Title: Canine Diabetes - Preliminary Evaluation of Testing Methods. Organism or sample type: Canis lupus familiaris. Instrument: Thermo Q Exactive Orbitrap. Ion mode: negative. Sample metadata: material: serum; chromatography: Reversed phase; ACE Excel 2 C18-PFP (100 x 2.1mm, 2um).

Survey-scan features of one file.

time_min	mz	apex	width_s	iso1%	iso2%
8.68	215.129	5.9e4	3	-	-
8.69	226.018	2.6e5	4	10	-
8.69	346.096	1.4e5	3	-	-
8.69	199.098	4.5e4	6	-	-
8.69	241.108	3.7e4	4	-	-
8.71	185.082	3.8e5	4	-	-
8.71	193.035	1.3e5	4	-	-
8.71	194.082	7.7e4	4	-	-
8.71	429.211	3.7e4	5	-	-
8.72	190.051	2.2e5	3	13	-
8.72	172.040	1.6e5	3	10	-
8.72	217.108	1.2e5	4	-	-
8.72	228.994	6.4e4	23	-	-
8.72	261.134	5.3e4	3	-	-
8.72	257.103	4.3e4	3	-	-
8.72	239.092	4.2e4	3	-	-
8.74	233.043	1.0e5	3	-	-
8.74	98.024	7.2e4	26	-	-
8.74	183.066	6.9e4	3	-	-
8.74	139.076	3.9e4	5	-	-
8.74	248.096	3.8e4	4	-	-
8.75	96.959	2.1e5	5	-	-
8.75	330.981	2.0e5	4	11	-
8.75	258.981	1.9e5	4	12	38
8.75	336.997	1.3e5	4	-	-
8.75	79.956	1.1e5	3	-	-
8.75	286.000	9.9e4	4	-	-
8.75	239.054	5.7e4	6	-	-
8.75	127.076	5.7e4	6	-	-
8.75	481.265	5.5e4	8	-	-
8.75	398.967	5.3e4	3	-	-
8.75	346.953	3.5e4	4	-	-
8.76	274.070	1.3e5	3	-	-
8.78	166.924	1.7e5	140	-	-
8.78	185.072	1.5e5	4	-	-
8.78	375.129	9.7e4	8	-	-
8.78	157.087	6.3e4	15	-	-
8.78	530.279	5.4e4	3	27	-
8.78	279.045	5.3e4	3	-	-
8.79	151.040	1.0e5	4	-	-
8.82	204.067	1.2e5	4	-	-
8.82	256.976	6.0e4	4	-	-
8.82	347.135	5.5e4	6	-	-
8.82	322.133	4.1e4	5	-	-
8.82	305.161	3.7e4	4	-	-
8.84	192.067	6.2e4	4	-	-
8.85	200.129	1.7e5	4	-	-
8.85	207.012	9.2e4	4	12	-
8.85	261.007	3.6e4	4	-	-
8.85	217.018	3.0e4	4	-	-
8.85	229.108	2.9e4	4	-	-
8.87	195.066	3.4e5	4	-	-
8.87	299.065	2.9e5	4	-	-
8.87	215.033	8.5e4	87	-	-
8.87	201.113	8.4e4	4	-	-
8.87	197.963	7.8e4	47	-	-
8.87	259.119	4.0e4	4	-	-
8.87	201.077	3.4e4	4	-	-
8.87	203.002	3.1e4	4	-	-
8.87	374.127	2.8e4	4	-	-
8.88	261.134	3.2e5	3	-	-
8.88	280.993	3.2e5	3	-	-
8.88	282.991	3.1e5	3	-	-
8.88	159.103	2.8e5	3	-	-
8.88	269.942	1.2e5	3	-	-
8.88	119.947	1.1e5	47	-	-
8.88	135.045	9.9e4	3	-	-
8.88	269.103	7.7e4	3	-	-
8.88	170.944	7.6e4	49	-	-
8.88	188.035	3.8e4	6	-	-
8.88	227.091	3.5e4	4	-	-
8.88	329.122	3.1e4	3	-	-
8.88	217.030	2.9e4	35	-	-
8.90	236.093	2.1e5	3	-	-
8.90	377.145	5.5e4	4	-	-
8.90	212.987	3.7e4	4	-	-
8.91	153.019	3.0e5	7	10	-
8.91	92.025	9.3e4	17	-	-
8.91	317.161	4.5e4	5	-	-
8.92	196.098	4.8e4	3	-	-
8.94	227.054	6.1e4	4	-	-
8.94	372.901	4.3e4	51	-	-
8.94	121.944	3.8e4	47	-	-
8.96	291.091	6.0e4	6	-	-
8.96	179.035	2.8e4	5	-	-
8.97	151.040	4.2e4	8	-	-
8.97	259.119	3.6e4	3	-	-
8.97	189.113	3.1e4	4	-	-
8.98	185.082	7.1e4	9	-	-
8.98	229.017	4.5e4	6	-	-
9.00	310.931	1.1e5	75	-	-
9.00	231.124	6.5e4	4	-	-
9.00	320.886	4.5e4	102	-	-
9.00	289.039	3.3e4	4	-	-
9.00	229.108	3.1e4	6	-	-
9.01	429.211	5.1e4	5	-	-
9.01	316.948	4.6e4	50	-	-
9.03	264.124	7.4e4	4	-	-
9.03	399.130	5.4e4	4	-	-
9.03	246.992	2.9e4	4	-	-
